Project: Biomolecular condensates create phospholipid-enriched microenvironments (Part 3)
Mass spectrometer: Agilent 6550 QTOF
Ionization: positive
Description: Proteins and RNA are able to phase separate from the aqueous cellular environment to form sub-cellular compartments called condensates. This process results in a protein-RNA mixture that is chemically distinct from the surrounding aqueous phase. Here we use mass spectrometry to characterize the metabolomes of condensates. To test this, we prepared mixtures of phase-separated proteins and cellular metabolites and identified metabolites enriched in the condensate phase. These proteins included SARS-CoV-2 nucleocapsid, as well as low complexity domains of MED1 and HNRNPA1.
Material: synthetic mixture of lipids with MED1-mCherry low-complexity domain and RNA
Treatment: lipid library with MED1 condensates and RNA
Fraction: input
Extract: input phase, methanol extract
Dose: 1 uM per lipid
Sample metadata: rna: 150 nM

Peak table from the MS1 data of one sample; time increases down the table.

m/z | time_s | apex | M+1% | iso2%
207.065 | 122 | 2.8e4 | - | -
309.171 | 122 | 1.9e4 | - | -
934.640 | 122 | 1.7e4 | 61 | -
341.196 | 122 | 1.7e4 | - | -
227.052 | 122 | 1.6e4 | - | -
369.336 | 122 | 1.4e4 | - | -
383.351 | 122 | 1.4e4 | - | -
354.285 | 122 | 1.3e4 | - | -
197.117 | 122 | 1.3e4 | - | -
225.184 | 122 | 1.3e4 | - | -
328.287 | 122 | 1.2e4 | - | -
243.123 | 122 | 1.2e4 | - | -
369.302 | 122 | 1.2e4 | - | -
357.292 | 122 | 1.2e4 | - | -
148.060 | 122 | 1.1e4 | - | -
305.270 | 122 | 1.1e4 | - | -
588.432 | 123 | 2.8e4 | 35 | -
325.273 | 123 | 2.0e4 | - | -
383.983 | 123 | 1.8e4 | - | -
285.134 | 123 | 1.3e4 | - | -
281.209 | 123 | 1.2e4 | - | -
414.298 | 123 | 1.2e4 | - | -
684.562 | 123 | 1.2e4 | - | -
214.121 | 123 | 1.1e4 | - | -
569.436 | 123 | 1.1e4 | - | -
332.243 | 123 | 1.1e4 | - | -
833.640 | 123 | 1.0e4 | - | -
385.333 | 123 | 9.7e3 | - | -
346.010 | 124 | 1.7e4 | - | -
328.212 | 124 | 1.6e4 | - | -
250.131 | 124 | 1.3e4 | - | -
397.369 | 124 | 9.2e3 | - | -
114.091 | 125 | 3.5e4 | - | -
367.991 | 125 | 1.5e4 | - | -
628.499 | 125 | 1.1e4 | - | -
453.372 | 125 | 8.8e3 | - | -
832.636 | 126 | 2.0e4 | - | -
794.635 | 126 | 1.9e4 | - | -
536.416 | 126 | 1.4e4 | - | -
620.439 | 126 | 1.0e4 | - | -
367.359 | 126 | 9.8e3 | - | -
604.472 | 126 | 8.6e3 | - | -
588.473 | 126 | 7.3e3 | - | -
341.304 | 128 | 2.3e4 | - | -
810.561 | 128 | 1.1e4 | - | -
308.280 | 128 | 1.0e4 | - | -
318.229 | 128 | 9.0e3 | - | -
729.592 | 128 | 8.9e3 | - | -
269.175 | 128 | 8.8e3 | - | -
337.318 | 128 | 8.5e3 | - | -
411.384 | 128 | 7.9e3 | - | -
218.103 | 129 | 2.8e4 | - | -
585.432 | 129 | 1.4e4 | - | -
166.096 | 129 | 9.9e3 | - | -
732.548 | 129 | 2.6e4 | 46 | -
818.621 | 129 | 2.2e4 | 45 | -
259.194 | 129 | 9.5e3 | - | -
808.623 | 129 | 7.1e3 | - | -
209.162 | 130 | 2.3e4 | - | -
356.266 | 130 | 1.0e4 | - | -
202.107 | 130 | 9.3e3 | - | -
256.122 | 130 | 8.5e3 | - | -
385.328 | 130 | 8.0e3 | - | -
122.096 | 131 | 2.1e4 | - | -
601.470 | 131 | 1.1e4 | - | -
461.363 | 131 | 8.7e3 | - | -
700.557 | 132 | 1.1e4 | - | -
230.117 | 132 | 8.2e3 | - | -
679.482 | 132 | 7.2e3 | - | -
382.989 | 132 | 6.4e3 | - | -
904.694 | 133 | 3.5e4 | 50 | -
224.165 | 133 | 1.7e4 | - | -
273.209 | 133 | 8.1e3 | - | -
687.544 | 134 | 1.4e4 | - | -
373.950 | 134 | 7.7e3 | - | -
516.373 | 134 | 7.2e3 | - | -
660.514 | 134 | 6.2e3 | - | -
672.526 | 135 | 1.0e4 | - | -
318.086 | 135 | 8.8e3 | - | -
143.081 | 135 | 7.0e3 | - | -
228.137 | 135 | 6.7e3 | - | -
256.232 | 135 | 6.0e3 | - | -
111.054 | 136 | 1.9e4 | - | -
458.334 | 136 | 1.2e4 | - | -
125.069 | 136 | 1.1e4 | - | -
259.153 | 136 | 1.0e4 | - | -
261.168 | 136 | 7.8e3 | - | -
440.445 | 136 | 7.3e3 | - | -
632.458 | 137 | 1.6e4 | - | -
252.124 | 137 | 8.5e3 | - | -
295.973 | 137 | 8.2e3 | - | -
201.110 | 137 | 6.9e3 | - | -
313.983 | 138 | 1.8e4 | - | -
791.592 | 138 | 1.6e4 | - | -
35.059 | 138 | 1.2e4 | - | -
550.628 | 138 | 1.2e4 | - | -
259.191 | 138 | 8.8e3 | - | -
232.160 | 138 | 7.2e3 | - | -
202.144 | 138 | 6.1e3 | - | -
249.220 | 139 | 9.4e3 | - | -
580.442 | 139 | 9.3e3 | - | -
344.212 | 139 | 7.1e3 | - | -
190.106 | 139 | 7.1e3 | - | -
158.083 | 140 | 1.3e4 | - | -
645.498 | 140 | 1.1e4 | - | -
372.349 | 140 | 1.0e4 | - | -
229.181 | 140 | 6.4e3 | - | -
234.186 | 141 | 2.7e4 | - | -
319.310 | 141 | 1.0e4 | - | -
71.036 | 141 | 7.9e3 | - | -
343.251 | 141 | 7.8e3 | - | -
369.252 | 141 | 7.7e3 | - | -
306.205 | 141 | 6.7e3 | - | -
277.266 | 142 | 1.9e4 | - | -
876.662 | 142 | 1.5e4 | 52 | -
538.444 | 142 | 1.3e4 | - | -
374.377 | 142 | 1.3e4 | - | -
344.322 | 142 | 1.0e4 | - | -
388.394 | 142 | 8.5e3 | - | -
496.507 | 142 | 7.1e3 | - | -
723.509 | 142 | 7.0e3 | - | -
165.113 | 142 | 6.7e3 | - | -
346.346 | 143 | 2.2e4 | - | -
540.535 | 143 | 1.4e4 | - | -
731.570 | 143 | 1.3e4 | - | -
776.577 | 143 | 1.3e4 | 55 | -
744.583 | 143 | 1.2e4 | - | -
348.290 | 143 | 1.2e4 | - | -
259.129 | 143 | 9.0e3 | - | -
708.490 | 143 | 8.9e3 | - | -
402.409 | 143 | 8.4e3 | - | -
512.504 | 144 | 1.7e4 | - | -
242.052 | 144 | 1.6e4 | - | -
360.322 | 144 | 1.2e4 | - | -
508.544 | 144 | 1.1e4 | - | -
547.518 | 144 | 1.0e4 | - | -
88.038 | 144 | 9.8e3 | - | -
545.504 | 144 | 9.5e3 | - | -
362.306 | 144 | 8.9e3 | - | -
245.138 | 144 | 8.9e3 | - | -
468.476 | 144 | 8.0e3 | - | -
208.134 | 145 | 3.1e4 | - | -
503.457 | 145 | 2.7e4 | 34 | -
519.487 | 145 | 2.3e4 | - | -
517.472 | 145 | 2.0e4 | - | -
480.513 | 145 | 1.9e4 | - | -
291.277 | 145 | 1.8e4 | - | -
531.489 | 145 | 1.5e4 | - | -
505.473 | 145 | 1.5e4 | - | -
346.310 | 145 | 1.3e4 | - | -
533.503 | 145 | 1.0e4 | - | -
274.252 | 145 | 1.0e4 | - | -
320.295 | 145 | 9.2e3 | - | -
347.332 | 145 | 7.7e3 | - | -
390.337 | 145 | 7.4e3 | - | -
217.082 | 145 | 7.4e3 | - | -
374.341 | 145 | 7.2e3 | - | -
704.540 | 145 | 6.8e3 | - | -
360.362 | 146 | 2.9e4 | - | -
452.482 | 146 | 2.8e4 | - | -
332.294 | 146 | 1.8e4 | - | -
288.266 | 146 | 1.7e4 | - | -
359.315 | 146 | 1.6e4 | - | -
334.273 | 146 | 1.5e4 | - | -
210.115 | 146 | 1.5e4 | - | -
292.265 | 146 | 1.3e4 | - | -
334.312 | 146 | 1.2e4 | - | -
376.340 | 146 | 1.1e4 | - | -
862.649 | 146 | 9.9e3 | - | -
330.310 | 146 | 8.6e3 | - | -
716.551 | 146 | 8.6e3 | - | -
351.325 | 146 | 7.1e3 | - | -
374.296 | 146 | 6.8e3 | - | -
298.346 | 147 | 3.0e4 | - | -
298.310 | 147 | 2.7e4 | - | -
304.263 | 147 | 2.4e4 | - | -
306.243 | 147 | 2.2e4 | - | -
318.280 | 147 | 2.1e4 | - | -
264.233 | 147 | 2.1e4 | - | -
320.258 | 147 | 1.7e4 | - | -
278.249 | 147 | 1.6e4 | - | -
232.205 | 147 | 1.4e4 | - | -
306.278 | 147 | 1.4e4 | - | -
326.342 | 147 | 1.3e4 | - | -
483.379 | 147 | 1.2e4 | - | -
384.382 | 147 | 1.1e4 | - | -
354.373 | 147 | 1.1e4 | - | -
206.155 | 147 | 1.1e4 | - | -
398.398 | 147 | 1.1e4 | - | -
154.017 | 147 | 9.6e3 | - | -
223.121 | 147 | 9.6e3 | - | -
302.282 | 147 | 9.4e3 | - | -
478.322 | 147 | 8.3e3 | - | -
273.174 | 147 | 7.7e3 | - | -
583.414 | 147 | 7.6e3 | - | -
412.406 | 147 | 7.5e3 | - | -
236.201 | 148 | 2.9e4 | - | -
290.248 | 148 | 2.6e4 | - | -
400.291 | 148 | 1.9e4 | - | -
260.236 | 148 | 1.8e4 | - | -
331.285 | 148 | 1.5e4 | - | -
182.067 | 148 | 1.4e4 | - | -
370.367 | 148 | 1.3e4 | - | -
339.232 | 148 | 1.2e4 | - | -
280.263 | 148 | 1.2e4 | - | -
308.191 | 148 | 1.1e4 | - | -
356.351 | 148 | 1.1e4 | - | -
329.262 | 148 | 1.1e4 | - | -
361.322 | 148 | 1.0e4 | - | -
287.228 | 148 | 8.9e3 | - | -
354.337 | 148 | 8.8e3 | - | -
308.291 | 148 | 8.8e3 | - | -
298.248 | 148 | 8.7e3 | - | -
307.252 | 148 | 8.1e3 | - | -
97.065 | 148 | 7.7e3 | - | -
274.203 | 148 | 7.0e3 | - | -
270.279 | 149 | 3.0e4 | - | -
948.719 | 149 | 2.5e4 | 57 | -
169.000 | 149 | 2.1e4 | - | -
222.186 | 149 | 1.9e4 | - | -
543.145 | 149 | 1.4e4 | - | -
288.181 | 149 | 1.1e4 | - | -
191.105 | 149 | 8.6e3 | - | -
337.063 | 149 | 8.6e3 | - | -
236.099 | 149 | 8.4e3 | - | -
218.190 | 149 | 7.7e3 | - | -
276.231 | 150 | 3.4e4 | - | -
250.216 | 150 | 2.2e4 | - | -
342.241 | 150 | 1.8e4 | - | -
282.279 | 150 | 1.6e4 | - | -
551.504 | 150 | 1.6e4 | - | -
224.128 | 150 | 1.5e4 | - | -
235.179 | 150 | 1.4e4 | - | -
220.141 | 150 | 1.4e4 | - | -
271.061 | 150 | 1.3e4 | - | -
314.273 | 150 | 1.2e4 | - | -
252.237 | 150 | 1.2e4 | - | -
298.276 | 150 | 1.1e4 | - | -
270.245 | 150 | 1.1e4 | - | -
261.235 | 150 | 1.0e4 | - | -
343.285 | 150 | 9.9e3 | - | -
309.281 | 150 | 9.2e3 | - | -
289.253 | 150 | 8.6e3 | - | -
689.524 | 150 | 8.0e3 | - | -
488.177 | 150 | 8.0e3 | - | -
178.159 | 151 | 3.8e4 | - | -
195.185 | 151 | 3.3e4 | - | -
163.075 | 151 | 2.9e4 | - | -
209.199 | 151 | 2.9e4 | - | -
194.154 | 151 | 2.6e4 | - | -
258.242 | 151 | 2.1e4 | - | -
263.216 | 151 | 2.0e4 | - | -
532.011 | 151 | 1.9e4 | - | -
342.245 | 151 | 1.7e4 | - | -
180.138 | 151 | 1.4e4 | - | -
817.643 | 151 | 1.4e4 | - | -
530.224 | 151 | 1.3e4 | - | -
134.081 | 151 | 1.2e4 | - | -
502.358 | 151 | 9.8e3 | - | -
507.148 | 151 | 9.8e3 | - | -
228.232 | 152 | 3.3e4 | - | -
502.193 | 152 | 3.3e4 | - | -
181.169 | 152 | 3.0e4 | - | -
248.201 | 152 | 2.9e4 | - | -
250.180 | 152 | 2.5e4 | - | -
137.096 | 152 | 2.4e4 | - | -
222.148 | 152 | 2.4e4 | - | -
166.122 | 152 | 2.0e4 | - | -
238.179 | 152 | 1.9e4 | - | -
232.156 | 152 | 1.2e4 | - | -
766.533 | 152 | 9.8e3 | - | -
164.143 | 153 | 3.7e4 | - | -
167.154 | 153 | 2.9e4 | - | -
236.165 | 154 | 3.1e4 | - | -
196.134 | 154 | 2.3e4 | - | -
283.221 | 154 | 2.1e4 | - | -
152.107 | 154 | 1.8e4 | - | -
214.145 | 155 | 2.1e4 | - | -
153.091 | 155 | 1.9e4 | - | -
834.616 | 155 | 1.7e4 | - | -
312.200 | 157 | 3.5e4 | - | -
368.255 | 158 | 2.7e4 | - | -
299.163 | 158 | 2.4e4 | - | -
151.097 | 160 | 3.1e4 | - | -
241.180 | 160 | 2.6e4 | - | -
283.226 | 160 | 2.2e4 | - | -
143.082 | 161 | 2.8e4 | - | -
227.165 | 161 | 2.3e4 | - | -
279.161 | 164 | 2.4e4 | - | -
213.185 | 165 | 2.4e4 | - | -
444.317 | 166 | 2.4e4 | - | -
291.265 | 167 | 3.0e4 | - | -
192.087 | 167 | 2.7e4 | - | -
239.156 | 167 | 1.9e4 | - | -
262.180 | 167 | 1.7e4 | - | -
337.213 | 168 | 3.0e4 | - | -
992.746 | 168 | 2.2e4 | - | -
386.276 | 170 | 3.6e4 | - | -
111.055 | 170 | 2.9e4 | - | -
307.300 | 170 | 2.8e4 | - | -
174.076 | 170 | 2.7e4 | - | -
732.547 | 170 | 2.5e4 | - | -
277.251 | 170 | 2.4e4 | - | -
901.238 | 170 | 2.3e4 | - | -
632.458 | 170 | 2.0e4 | - | -
271.192 | 170 | 1.7e4 | - | -
212.149 | 170 | 1.7e4 | - | -
209.155 | 171 | 3.0e4 | - | -
218.104 | 171 | 2.8e4 | - | -
328.234 | 171 | 2.7e4 | - | -
227.201 | 171 | 2.6e4 | - | -
217.105 | 171 | 2.6e4 | - | -
263.235 | 171 | 2.5e4 | - | -
144.066 | 171 | 2.1e4 | - | -
252.240 | 171 | 1.9e4 | - | -
59.059 | 171 | 1.9e4 | - | -
249.221 | 171 | 1.7e4 | - | -
259.131 | 172 | 2.4e4 | - | -
818.621 | 172 | 2.1e4 | - | -
122.096 | 172 | 2.1e4 | - | -
89.071 | 173 | 3.0e4 | - | -
236.098 | 174 | 2.2e4 | - | -
177.091 | 174 | 2.0e4 | - | -
832.636 | 174 | 2.0e4 | - | -
255.202 | 179 | 2.1e4 | - | -
227.208 | 179 | 2.1e4 | - | -
307.307 | 179 | 2.1e4 | - | -
296.114 | 180 | 3.5e4 | - | -
219.182 | 180 | 3.5e4 | - | -
111.061 | 180 | 2.8e4 | - | -
89.077 | 180 | 2.7e4 | - | -
209.163 | 180 | 2.6e4 | - | -
254.183 | 180 | 2.5e4 | - | -
326.211 | 180 | 2.0e4 | - | -
213.193 | 180 | 2.0e4 | - | -
284.302 | 180 | 1.9e4 | - | -
279.169 | 180 | 1.8e4 | - | -
121.047 | 181 | 3.2e4 | - | -
121.057 | 181 | 2.7e4 | - | -
238.152 | 181 | 2.4e4 | - | -
241.189 | 181 | 2.1e4 | - | -
269.219 | 181 | 2.0e4 | - | -
307.209 | 181 | 2.0e4 | - | -
236.173 | 182 | 2.1e4 | - | -
255.239 | 182 | 2.0e4 | - | -
259.138 | 185 | 3.1e4 | - | -
208.178 | 186 | 2.2e4 | - | -
488.349 | 187 | 2.0e4 | - | -
236.104 | 189 | 2.4e4 | - | -
430.306 | 190 | 3.2e4 | - | -
236.097 | 192 | 2.4e4 | - | -
149.024 | 192 | 2.2e4 | - | -
321.317 | 192 | 2.2e4 | - | -
876.662 | 192 | 1.9e4 | - | -
170.119 | 193 | 3.1e4 | - | -
89.071 | 193 | 2.6e4 | - | -
254.177 | 193 | 2.2e4 | - | -
238.146 | 193 | 2.0e4 | - | -
241.218 | 193 | 1.9e4 | - | -
372.261 | 195 | 3.3e4 | - | -
227.203 | 197 | 1.9e4 | - | -
291.264 | 198 | 2.1e4 | - | -
353.234 | 198 | 2.1e4 | - | -
314.220 | 198 | 2.0e4 | - | -
261.133 | 199 | 2.5e4 | - | -
245.115 | 200 | 2.9e4 | - | -
834.616 | 201 | 3.2e4 | - | -
268.105 | 201 | 2.7e4 | - | -
257.179 | 201 | 1.9e4 | - | -
208.171 | 203 | 2.2e4 | - | -
122.097 | 203 | 2.2e4 | - | -
416.286 | 224 | 2.0e4 | - | -
190.091 | 225 | 3.0e4 | - | -
127.015 | 230 | 2.9e4 | - | -
878.641 | 232 | 2.3e4 | - | -
209.158 | 232 | 2.1e4 | - | -
305.158 | 233 | 2.1e4 | - | -
133.072 | 234 | 3.0e4 | - | -
111.055 | 236 | 1.9e4 | - | -
992.746 | 238 | 3.2e4 | - | -
122.096 | 238 | 2.0e4 | - | -
247.128 | 241 | 2.0e4 | - | -
177.088 | 245 | 2.2e4 | - | -
415.212 | 247 | 2.2e4 | - | -
149.023 | 252 | 2.0e4 | - | -
291.264 | 253 | 1.9e4 | - | -
901.237 | 255 | 1.9e4 | - | -
208.170 | 256 | 2.1e4 | - | -
149.023 | 259 | 1.9e4 | - | -
254.175 | 268 | 1.9e4 | - | -
122.096 | 269 | 1.9e4 | - | -
774.590 | 270 | 2.0e4 | - | -
1036.772 | 276 | 2.9e4 | - | -
291.263 | 280 | 1.8e4 | - | -
149.023 | 287 | 2.0e4 | - | -
348.043 | 288 | 2.7e4 | - | -
177.088 | 294 | 1.9e4 | - | -
265.140 | 295 | 3.7e4 | - | -
219.175 | 299 | 3.6e4 | - | -
291.263 | 299 | 1.8e4 | - | -
